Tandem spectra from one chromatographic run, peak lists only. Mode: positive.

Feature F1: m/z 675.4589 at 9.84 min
{675.464, 100}
{637.302, 16}
{672.442, 15}
{673.445, 12}
{184.072, 12}
{581.245, 11}
{366.268, 8}
{365.261, 6}
{365.198, 5}
{498.417, 5}
{462.252, 5}
{337.027, 4}
{393.097, 4}
{313.275, 4}
{639.314, 4}
{239.238, 4}
{171.136, 4}
{227.130, 4}

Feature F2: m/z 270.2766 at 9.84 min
{270.278, 100}
{215.177, 14}
{163.152, 13}
{201.164, 11}
{230.201, 11}
{251.233, 11}
{177.167, 10}
{149.132, 10}
{109.095, 8}
{116.107, 7}
{139.110, 7}
{233.222, 6}
{137.130, 6}
{125.096, 6}
{195.169, 5}

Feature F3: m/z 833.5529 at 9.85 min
{833.560, 100}
{184.074, 5}
{830.534, 4}
{311.290, 3}
{829.531, 3}
{313.270, 2}
{310.285, 2}
{305.078, 1}
{309.281, 1}
{638.322, 1}
{273.344, 1}
{497.311, 1}
{186.154, 1}
{829.610, 1}
{817.614, 1}
{185.156, 1}
{639.368, 1}
{427.300, 1}

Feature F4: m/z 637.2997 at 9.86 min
{637.306, 100}
{337.022, 48}
{538.256, 48}
{393.085, 36}
{565.246, 31}
{581.241, 31}
{525.182, 26}
{466.235, 23}
{451.208, 18}
{537.245, 17}
{523.237, 17}
{582.242, 16}
{521.254, 15}
{503.243, 14}
{566.240, 14}
{147.115, 14}
{338.029, 13}
{494.265, 13}

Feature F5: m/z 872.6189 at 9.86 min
{309.279, 100}
{872.628, 54}
{185.153, 46}
{310.280, 20}
{184.071, 13}
{133.085, 11}
{177.111, 10}
{186.157, 9}
{311.288, 9}
{593.274, 7}
{191.181, 6}
{856.610, 6}
{268.157, 6}
{533.193, 6}
{592.265, 6}
{855.579, 6}
{231.143, 5}
{178.074, 5}

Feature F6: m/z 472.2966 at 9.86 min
{472.299, 100}
{309.277, 31}
{310.279, 12}
{291.266, 10}
{174.068, 8}
{145.046, 8}
{469.292, 8}
{470.303, 7}
{112.051, 7}
{163.115, 7}
{131.086, 6}
{171.131, 6}
{143.020, 6}
{239.135, 6}
{154.089, 6}
{353.317, 6}
{354.310, 6}
{371.247, 5}

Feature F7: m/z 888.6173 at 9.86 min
{185.152, 100}
{888.624, 21}
{184.072, 15}
{186.158, 10}
{313.269, 10}
{426.287, 8}
{533.252, 8}
{425.278, 7}
{261.179, 7}
{309.086, 7}
{440.985, 6}
{62.946, 6}
{196.127, 6}
{886.529, 5}
{167.063, 5}
{637.327, 4}
{199.168, 4}
{885.435, 4}

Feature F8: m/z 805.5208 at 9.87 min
{805.527, 100}
{309.276, 6}
{649.839, 4}
{802.578, 4}
{184.075, 4}
{801.578, 3}
{803.511, 3}
{186.153, 3}
{650.844, 3}
{137.092, 2}
{185.152, 2}
{305.148, 2}
{119.087, 2}
{205.164, 2}
{780.847, 2}
{159.119, 2}
{298.161, 2}
{190.091, 2}

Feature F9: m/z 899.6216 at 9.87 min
{309.278, 100}
{899.622, 39}
{310.286, 27}
{184.068, 16}
{133.083, 11}
{313.277, 6}
{641.355, 6}
{310.184, 6}
{309.179, 6}
{483.288, 6}
{249.144, 6}
{547.232, 6}
{575.341, 6}
{310.700, 5}
{617.427, 5}
{895.574, 4}
{223.130, 4}
{896.605, 4}

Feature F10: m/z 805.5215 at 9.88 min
{805.528, 100}
{803.506, 4}
{185.152, 4}
{801.571, 3}
{802.595, 2}
{184.071, 2}
{309.279, 2}
{650.845, 2}
{309.188, 1}
{325.085, 1}
{650.340, 1}
{475.290, 1}
{186.160, 1}
{272.169, 1}
{235.134, 1}
{169.123, 1}
{649.840, 1}
{278.226, 1}

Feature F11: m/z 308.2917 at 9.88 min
{308.295, 100}
{182.152, 11}
{142.127, 10}
{305.815, 10}
{179.182, 9}
{125.097, 7}
{156.150, 7}
{245.233, 7}
{95.084, 7}
{189.163, 7}
{170.155, 6}
{252.233, 6}
{263.235, 6}
{240.230, 5}
{263.201, 5}

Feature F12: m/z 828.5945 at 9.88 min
{185.153, 100}
{309.279, 66}
{828.605, 42}
{186.158, 17}
{310.284, 17}
{184.074, 13}
{812.581, 8}
{133.085, 7}
{811.571, 6}
{425.284, 5}
{273.255, 5}
{423.307, 5}
{637.436, 4}
{825.472, 4}
{317.235, 4}
{825.583, 4}
{151.142, 4}
{826.477, 4}

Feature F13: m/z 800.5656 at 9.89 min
{185.153, 100}
{800.569, 69}
{797.577, 30}
{798.566, 28}
{186.156, 11}
{184.070, 9}
{739.535, 7}
{313.276, 6}
{741.539, 5}
{740.549, 5}
{191.143, 5}
{756.437, 5}
{349.272, 4}
{637.477, 4}
{367.238, 4}
{95.086, 4}
{394.098, 4}
{323.070, 4}

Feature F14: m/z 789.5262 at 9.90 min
{789.533, 100}
{310.284, 2}
{133.100, 2}
{311.284, 2}
{161.096, 2}
{786.529, 2}
{137.096, 1}
{785.500, 1}
{787.504, 1}
{785.577, 1}
{487.360, 1}
{551.400, 1}
{178.098, 1}
{448.198, 1}
{228.202, 1}
{186.163, 1}
{237.163, 1}
{250.057, 1}

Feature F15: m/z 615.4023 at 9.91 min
{615.406, 100}
{612.368, 13}
{568.292, 6}
{611.367, 5}
{109.102, 4}
{186.154, 4}
{612.294, 4}
{420.282, 4}
{613.289, 3}
{152.071, 3}
{275.050, 3}
{613.496, 3}
{419.276, 3}
{612.461, 3}
{421.273, 3}
{600.479, 3}
{253.102, 2}
{124.009, 2}

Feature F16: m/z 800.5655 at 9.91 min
{185.154, 100}
{800.573, 63}
{186.157, 20}
{797.576, 12}
{798.520, 9}
{798.571, 8}
{313.269, 6}
{184.073, 6}
{739.528, 5}
{710.504, 4}
{601.443, 3}
{133.088, 3}
{619.452, 3}
{371.254, 3}
{740.536, 3}
{796.543, 3}
{177.117, 3}
{476.336, 3}

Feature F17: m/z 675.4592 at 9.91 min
{675.465, 100}
{637.301, 6}
{638.311, 4}
{393.085, 4}
{581.247, 3}
{655.461, 2}
{309.279, 2}
{651.868, 2}
{595.156, 2}
{671.446, 2}
{180.041, 2}
{184.076, 2}
{248.142, 2}
{538.337, 2}
{513.445, 2}
{282.278, 2}
{359.247, 2}
{376.145, 2}

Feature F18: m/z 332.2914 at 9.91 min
{332.294, 100}
{105.069, 27}
{271.240, 19}
{163.147, 16}
{145.101, 15}
{330.276, 14}
{122.096, 13}
{285.223, 12}
{150.135, 12}
{147.117, 12}
{173.131, 12}
{290.249, 9}
{109.100, 9}
{213.161, 7}
{117.068, 7}
{161.127, 7}
{247.172, 7}
{159.116, 7}

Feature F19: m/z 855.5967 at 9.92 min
{309.278, 100}
{855.603, 44}
{851.559, 36}
{310.283, 24}
{852.555, 20}
{184.074, 13}
{221.139, 12}
{853.564, 9}
{265.168, 9}
{851.656, 7}
{313.274, 7}
{853.507, 6}
{133.087, 6}
{309.191, 5}
{177.112, 5}
{107.084, 4}
{251.118, 4}
{273.266, 4}

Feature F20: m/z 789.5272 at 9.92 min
{789.532, 100}
{785.573, 3}
{310.286, 2}
{786.504, 2}
{787.505, 2}
{185.152, 2}
{786.568, 1}
{184.075, 1}
{309.276, 1}
{785.500, 1}
{538.229, 1}
{426.291, 1}
{770.279, 1}
{787.630, 1}
{378.261, 1}
{382.252, 1}
{333.248, 1}
{448.208, 1}

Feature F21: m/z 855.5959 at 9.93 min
{309.276, 100}
{852.560, 41}
{855.601, 36}
{851.559, 32}
{310.281, 28}
{184.073, 18}
{853.559, 14}
{853.520, 13}
{335.294, 10}
{279.268, 9}
{659.295, 9}
{205.078, 8}
{149.094, 8}
{353.306, 8}
{159.120, 7}
{513.270, 7}
{815.524, 7}
{313.078, 7}

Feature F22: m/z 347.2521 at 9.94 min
{347.253, 100}
{131.086, 15}
{331.259, 11}
{189.124, 10}
{257.195, 7}
{171.114, 7}
{253.254, 7}
{327.288, 7}
{147.115, 7}
{303.227, 6}
{243.217, 6}
{143.083, 5}
{206.165, 5}
{109.105, 5}
{148.119, 5}
{159.111, 5}
{175.157, 5}
{119.087, 5}

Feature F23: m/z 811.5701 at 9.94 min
{309.278, 100}
{310.283, 28}
{811.572, 27}
{807.531, 18}
{809.521, 11}
{808.535, 10}
{265.163, 8}
{353.221, 7}
{177.110, 7}
{336.303, 7}
{207.171, 6}
{416.229, 6}
{311.283, 6}
{441.358, 6}
{649.861, 6}
{133.090, 5}
{637.308, 5}
{309.190, 5}

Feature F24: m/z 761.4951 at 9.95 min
{761.501, 100}
{757.549, 4}
{186.160, 3}
{185.153, 3}
{759.482, 3}
{581.422, 2}
{332.300, 2}
{309.281, 2}
{659.280, 2}
{758.555, 2}
{728.458, 2}
{759.546, 2}
{603.373, 2}
{143.084, 1}
{147.116, 1}
{734.322, 1}
{257.151, 1}
{433.317, 1}

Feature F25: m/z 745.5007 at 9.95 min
{745.507, 100}
{428.275, 6}
{428.770, 3}
{415.227, 2}
{313.274, 2}
{185.152, 2}
{309.281, 2}
{638.310, 2}
{742.470, 2}
{637.460, 2}
{339.288, 2}
{347.254, 2}
{742.418, 2}
{230.146, 2}
{743.477, 2}
{309.334, 2}
{318.307, 2}
{425.766, 2}

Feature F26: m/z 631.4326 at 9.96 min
{631.436, 100}
{317.302, 9}
{298.163, 9}
{629.426, 7}
{628.417, 6}
{612.454, 4}
{506.223, 4}
{273.183, 4}
{375.193, 4}
{409.283, 4}
{611.426, 4}
{164.041, 3}
{451.351, 3}
{473.234, 3}
{581.225, 3}
{484.294, 3}
{499.202, 3}
{555.835, 3}

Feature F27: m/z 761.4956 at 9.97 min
{761.501, 100}
{185.152, 4}
{757.552, 3}
{759.490, 3}
{186.156, 3}
{758.552, 2}
{313.273, 1}
{184.074, 1}
{604.377, 1}
{397.231, 1}
{261.143, 1}
{604.222, 1}
{758.471, 1}
{714.496, 1}
{309.277, 1}
{407.736, 1}
{187.155, 1}
{289.156, 1}

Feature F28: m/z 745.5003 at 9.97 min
{745.506, 100}
{309.279, 2}
{219.117, 2}
{180.084, 2}
{185.154, 2}
{742.481, 1}
{433.272, 1}
{577.294, 1}
{310.284, 1}
{743.426, 1}
{201.078, 1}
{742.551, 1}
{535.270, 1}
{742.431, 1}
{313.271, 1}
{330.175, 1}
{743.476, 1}
{266.191, 1}

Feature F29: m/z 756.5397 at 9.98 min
{185.153, 100}
{756.545, 58}
{186.157, 8}
{272.109, 3}
{229.179, 3}
{395.253, 2}
{123.114, 2}
{753.464, 2}
{754.473, 2}
{754.600, 2}
{187.156, 2}

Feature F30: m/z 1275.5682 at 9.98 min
{639.277, 100}
{640.281, 41}
{595.284, 18}
{593.288, 17}
{538.258, 9}
{593.269, 9}
{594.277, 9}
{257.119, 8}
{317.258, 8}
{641.294, 8}
{391.189, 8}
{590.246, 6}
{631.245, 5}
{163.106, 5}
{549.244, 5}

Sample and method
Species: Cyanobacteria
Acquired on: maXis
Study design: A crude extract library of field-collected marine cyanobacteria from Panama and the Red Sea, profiled by LC-MS/MS for natural product discovery. Each run is a different field collection, with no designed comparison between groups.
Preparation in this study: Crude extracts of field-collected cyanobacteria analysed by LC-MS/MS on a Bruker maXis instrument.
Material: field-collected marine cyanobacteria crude extract
Method: maXis LC-MS/MS
Title: Marine Cyanobacteria of Panamanian and Red Sea Origin
Tags: cyanobacteria
